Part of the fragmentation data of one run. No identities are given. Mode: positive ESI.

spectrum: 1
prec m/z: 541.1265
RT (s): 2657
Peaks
129.991 18
135.001 100
149.042 35
158.957 21
200.947 22
223.068 20
270.975 27
283.046 38
300.059 18
301.057 24
302.052 27
348.966 21
401.277 24
417.042 35
538.367 25

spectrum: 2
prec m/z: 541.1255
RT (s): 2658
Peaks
129.990 100
135.000 96
136.003 42
148.064 36
149.052 53
200.941 33
226.948 33
299.064 100
301.055 42
302.060 36
303.059 33
337.105 42
346.987 33
356.071 33
361.026 47
363.023 42
373.324 51
405.335 44
473.281 49
539.250 87

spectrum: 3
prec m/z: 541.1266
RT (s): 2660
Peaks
135.003 50
150.050 56
151.043 65
158.967 56
200.957 62
226.958 56
241.095 62
243.937 59
260.170 65
265.960 88
270.974 47
300.072 50
301.065 100
302.046 65
304.061 56
346.964 47
401.232 59
471.343 62
472.298 62
537.612 38
539.261 47

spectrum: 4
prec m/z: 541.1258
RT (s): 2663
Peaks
129.991 6
132.988 3
135.003 12
148.069 4
149.047 6
158.965 4
200.958 3
226.953 3
265.962 6
270.976 5
273.011 3
283.058 3
299.060 3
300.065 11
301.058 5
302.073 3
363.936 3
417.029 6
497.290 5
498.273 3
541.121 100

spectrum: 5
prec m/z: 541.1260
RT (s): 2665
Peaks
135.002 5
158.960 3
167.066 4
170.066 3
192.112 4
200.955 3
225.049 4
226.035 5
226.948 7
241.098 3
261.116 4
270.977 5
272.053 4
283.278 3
284.044 4
297.131 3
299.071 3
300.061 6
301.060 6
408.207 4
417.030 4
497.279 3
539.422 2
541.122 100

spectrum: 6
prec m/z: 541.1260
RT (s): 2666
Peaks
129.988 3
132.990 3
135.006 3
148.071 3
149.041 3
150.052 3
225.047 3
228.962 3
239.088 3
246.059 3
258.121 3
284.162 3
285.202 3
301.063 7
337.061 3
417.053 3
534.465 3
539.271 2
541.123 100

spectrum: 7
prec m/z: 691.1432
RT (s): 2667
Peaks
94.035 4
216.923 3
223.066 10
224.066 4
226.949 7
266.994 4
273.192 6
281.046 3
283.052 3
284.051 4
285.005 5
286.011 4
297.083 4
299.061 7
300.068 5
323.782 4
352.899 4
355.068 11
355.107 4
356.060 3
357.068 8
358.065 8
359.065 5
360.062 4
371.097 6
372.102 4
402.362 5
429.030 4
430.094 5
431.080 3
687.450 6
688.449 2
689.239 3
689.519 10
691.138 100

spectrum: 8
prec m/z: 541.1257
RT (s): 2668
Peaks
135.004 8
136.004 4
150.051 5
158.962 4
266.970 5
270.979 4
281.053 5
282.284 4
301.071 4
346.973 3
359.048 4
364.896 5
418.039 4
538.854 5
539.438 4
541.121 100

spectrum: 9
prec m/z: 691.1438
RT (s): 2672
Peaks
223.056 69
224.056 80
269.986 36
283.055 40
286.020 35
299.057 100
300.053 40
302.064 40
302.223 35
319.215 47
343.227 36
355.066 29
356.070 47
357.065 95
358.087 35
359.074 36
362.933 38
371.103 31
381.305 47
385.236 42
406.298 36
487.240 38
490.388 36
553.395 24
687.442 51
688.424 24
688.461 29
689.161 35
689.512 42

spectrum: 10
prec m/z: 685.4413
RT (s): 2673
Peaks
97.100 13
111.117 12
158.989 13
183.169 12
208.025 12
223.061 64
224.065 41
225.042 28
261.217 12
281.052 19
282.044 15
283.111 12
286.019 12
297.078 13
299.061 34
300.052 12
301.062 11
341.005 15
355.068 100
356.067 55
357.043 14
357.069 34
371.103 41
372.101 30
373.094 11
375.081 11
391.167 13
407.272 12
429.086 16
481.254 19
489.384 16
511.374 18
512.373 11
601.532 12
668.711 14
683.451 12

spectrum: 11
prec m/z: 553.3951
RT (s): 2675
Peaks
263.199 6
301.208 14
312.166 3
313.178 100
314.181 16
315.066 3
315.178 6
550.615 7
551.617 5

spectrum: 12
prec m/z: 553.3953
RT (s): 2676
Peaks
263.193 12
264.202 3
265.203 6
281.053 4
301.206 20
311.170 4
313.176 100
314.178 18
316.188 3
385.228 6
549.641 4
550.616 16

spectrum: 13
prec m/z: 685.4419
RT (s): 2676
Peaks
123.042 13
223.063 42
224.061 13
225.040 12
267.988 17
268.975 11
277.097 12
281.046 19
297.076 27
297.120 11
299.063 30
300.059 19
300.244 12
301.057 13
313.180 11
323.178 13
355.067 100
356.065 43
357.066 36
358.072 12
371.097 44
372.098 9
373.096 11
373.281 11
387.192 11
401.178 11
429.087 15
430.097 16
431.095 11
501.424 12
506.266 11
511.362 9
549.362 12
553.419 21
645.573 12
682.584 9

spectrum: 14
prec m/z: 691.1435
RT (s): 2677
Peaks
198.049 28
223.061 100
224.053 38
226.062 45
226.947 25
266.996 28
270.964 26
273.178 26
281.056 29
285.000 37
297.072 30
299.058 66
300.058 25
301.202 25
302.062 25
304.003 28
321.200 25
322.245 33
355.067 75
356.067 76
357.064 47
358.064 49
359.032 25
371.091 54
372.102 37
379.173 26
437.174 28
553.371 42
676.256 26
687.435 36
688.443 21
688.536 34
689.255 25
689.484 20
689.553 72

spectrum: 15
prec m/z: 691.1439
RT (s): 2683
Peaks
150.045 38
158.962 37
191.105 37
223.067 100
225.044 35
226.956 90
227.201 46
227.952 35
282.032 37
286.945 42
300.055 58
343.009 42
355.067 65
356.066 90
356.368 44
357.068 94
358.069 71
360.071 37
371.109 65
378.100 46
395.082 38
405.296 38
430.911 42
431.081 42
432.093 40
433.081 46
435.277 38
489.380 54
531.366 38
553.377 77
601.376 38
621.430 38
627.318 40
687.432 35
687.657 42
689.540 75

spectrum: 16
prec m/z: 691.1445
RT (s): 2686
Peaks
158.959 37
216.921 65
223.058 98
224.063 35
225.030 38
225.066 48
226.949 67
227.956 35
267.990 38
270.978 29
297.083 37
299.071 29
300.056 37
302.209 38
313.180 60
342.215 37
356.075 33
357.062 100
358.065 48
359.061 27
362.033 37
372.101 44
373.092 37
431.087 31
553.390 27
579.511 37
619.505 38
621.303 37
641.156 33
687.484 54
689.242 27
689.492 46

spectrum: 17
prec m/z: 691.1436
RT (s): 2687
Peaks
207.026 3
216.921 3
223.065 2
224.063 2
225.047 2
226.031 2
226.951 6
265.956 2
270.972 2
294.938 2
297.002 2
297.085 2
300.077 2
301.206 2
309.271 2
313.175 2
355.070 4
356.064 4
357.064 3
361.016 2
362.929 2
371.088 3
373.088 3
374.087 2
384.305 3
435.266 2
437.180 2
464.201 2
490.389 2
497.756 3
553.386 3
677.871 3
687.444 3
688.181 2
689.557 3
691.134 100

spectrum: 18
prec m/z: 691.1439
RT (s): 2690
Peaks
216.922 4
223.062 5
225.039 2
226.955 9
265.971 2
270.976 2
283.048 1
298.090 2
299.064 2
300.059 3
321.242 2
331.255 2
352.887 2
355.068 8
356.061 4
357.067 5
358.066 4
362.918 2
373.096 3
375.089 2
405.218 2
431.921 2
439.362 2
489.382 2
553.393 1
607.390 1
687.443 3
688.407 2
689.495 3
689.554 2
691.136 100

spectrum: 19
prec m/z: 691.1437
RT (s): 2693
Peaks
189.166 3
200.944 3
223.063 2
224.059 5
225.037 3
226.950 7
227.053 3
227.961 3
270.981 5
281.040 3
282.051 4
284.045 3
285.024 3
301.061 2
309.272 3
355.073 7
356.069 6
357.068 3
358.068 5
374.119 3
415.928 4
430.091 3
432.082 2
471.990 4
554.390 3
687.437 2
691.138 100

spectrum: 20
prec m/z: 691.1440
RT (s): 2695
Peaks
167.056 3
216.926 3
226.952 11
229.041 3
270.978 2
281.940 3
285.011 4
286.998 3
297.251 3
299.060 2
301.068 3
345.148 4
348.339 3
353.098 3
355.073 3
356.071 3
357.069 11
358.068 3
371.103 3
377.246 4
385.237 2
420.882 2
430.920 3
468.894 3
554.396 3
634.881 3
687.441 3
687.583 4
688.441 2
689.526 4
689.597 4
691.139 100

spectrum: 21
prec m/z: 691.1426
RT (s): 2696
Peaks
223.136 4
224.070 4
225.038 4
226.948 9
226.984 4
227.968 4
265.968 4
283.047 3
297.076 4
299.066 3
310.173 3
354.897 3
355.076 7
356.081 6
357.067 8
371.103 2
401.293 4
420.879 3
423.187 3
430.920 3
469.929 4
473.076 4
586.872 4
677.380 4
687.425 2
689.587 3
691.139 100

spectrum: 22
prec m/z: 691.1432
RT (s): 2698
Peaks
114.989 4
135.007 7
158.970 4
216.923 4
226.955 3
267.001 4
270.979 4
281.948 3
297.101 4
299.058 4
300.056 4
302.067 4
312.299 5
313.187 5
355.072 3
356.065 4
357.077 7
358.074 8
362.926 4
372.109 3
373.113 3
374.221 5
401.310 5
537.892 4
553.401 3
647.450 4
687.462 4
689.478 3
689.580 3
691.142 100

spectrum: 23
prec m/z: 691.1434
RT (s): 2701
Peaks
158.965 4
211.007 4
216.921 7
223.066 9
224.065 8
225.060 4
226.034 5
226.955 13
227.048 5
239.052 5
251.123 5
270.988 4
282.066 5
285.025 5
288.004 5
297.080 4
299.067 7
313.178 4
314.182 5
323.198 5
352.913 5
353.205 5
355.072 5
358.067 5
362.931 10
373.099 11
374.087 5
417.282 7
430.920 4
434.898 5
489.374 4
652.602 4
686.745 4
689.519 8
689.581 6
691.140 100

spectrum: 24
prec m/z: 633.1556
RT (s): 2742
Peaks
90.976 8
158.965 35
226.952 100
227.953 6
268.301 3
294.939 9
313.179 4
362.929 9
498.902 4
631.562 7
633.151 76

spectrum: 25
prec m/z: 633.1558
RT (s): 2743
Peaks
158.964 26
226.952 93
227.956 6
268.299 5
294.939 7
313.180 3
357.070 6
362.930 5
633.150 100

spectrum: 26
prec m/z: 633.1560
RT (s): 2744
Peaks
158.965 16
226.953 72
227.950 4
268.298 4
294.937 10
357.071 4
362.930 6
631.570 4
633.151 100

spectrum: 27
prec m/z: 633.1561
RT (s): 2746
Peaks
90.977 3
158.964 19
226.952 61
227.957 2
268.298 5
294.940 6
355.070 2
356.069 2
357.067 4
362.927 6
631.567 3
633.151 100

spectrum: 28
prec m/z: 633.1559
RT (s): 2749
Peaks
148.068 2
158.963 13
226.952 47
227.958 2
228.962 2
268.301 3
294.942 3
356.076 2
360.039 2
362.926 4
363.937 2
430.926 2
631.443 1
633.152 100

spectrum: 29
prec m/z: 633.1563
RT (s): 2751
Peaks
158.965 13
226.953 50
227.956 3
228.955 2
268.297 2
294.939 7
313.175 2
356.071 2
362.928 4
430.917 2
431.091 2
631.562 3
633.152 100

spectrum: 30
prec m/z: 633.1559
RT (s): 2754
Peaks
158.964 20
176.975 3
226.952 97
227.954 4
228.955 4
268.303 3
285.004 3
286.314 3
294.940 9
357.074 4
362.919 6
633.150 100

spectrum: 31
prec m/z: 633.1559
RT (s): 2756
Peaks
158.964 19
226.953 100
227.954 3
268.301 7
294.940 10
362.924 6
430.910 3
617.636 4
631.558 4
633.150 100

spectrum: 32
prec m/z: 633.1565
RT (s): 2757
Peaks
90.975 4
158.964 36
226.952 100
227.954 5
268.293 6
286.313 3
294.940 13
362.926 8
430.911 4
631.440 3
631.569 4
633.150 76

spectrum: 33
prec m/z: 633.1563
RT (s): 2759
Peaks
158.965 24
159.967 3
226.952 100
227.953 8
228.955 3
268.301 3
269.306 4
286.308 5
294.940 12
362.929 7
430.921 7
631.561 3
633.149 46

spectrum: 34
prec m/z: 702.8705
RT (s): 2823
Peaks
90.977 4
158.965 25
226.952 100
227.954 5
294.940 21
362.927 21
430.915 11

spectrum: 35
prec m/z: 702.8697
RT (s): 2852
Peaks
158.965 24
226.953 100
227.960 9
294.938 17
362.926 28
430.915 6

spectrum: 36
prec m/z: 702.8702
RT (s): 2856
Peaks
158.965 22
226.953 100
227.955 6
228.965 5
294.942 12
362.929 21
430.910 8

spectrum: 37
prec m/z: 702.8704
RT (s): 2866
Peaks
158.964 17
226.954 100
227.956 5
228.953 6
268.300 3
294.943 33
362.930 24
430.921 8

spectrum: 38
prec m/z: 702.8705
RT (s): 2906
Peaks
158.965 23
226.953 100
227.954 7
294.941 28
362.927 20
430.914 5

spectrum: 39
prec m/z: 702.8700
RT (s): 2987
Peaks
158.965 16
159.967 3
226.954 100
228.958 4
294.941 20
362.928 15
430.917 9

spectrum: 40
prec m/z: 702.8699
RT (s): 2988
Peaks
158.965 26
226.953 100
227.957 8
294.939 21
296.942 5
362.928 23

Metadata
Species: Pseudomonas aeruginosa
Instrument: maXis
Preparation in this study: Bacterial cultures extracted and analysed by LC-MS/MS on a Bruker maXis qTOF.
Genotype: phzF2 transposon insertion mutant
Treatment: Pseudomonas quinolone signal
Strain: PAO1 phzF2 transposon mutant
Data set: Paeruginosa PAO1 - PhzF2 metabolomics
Repository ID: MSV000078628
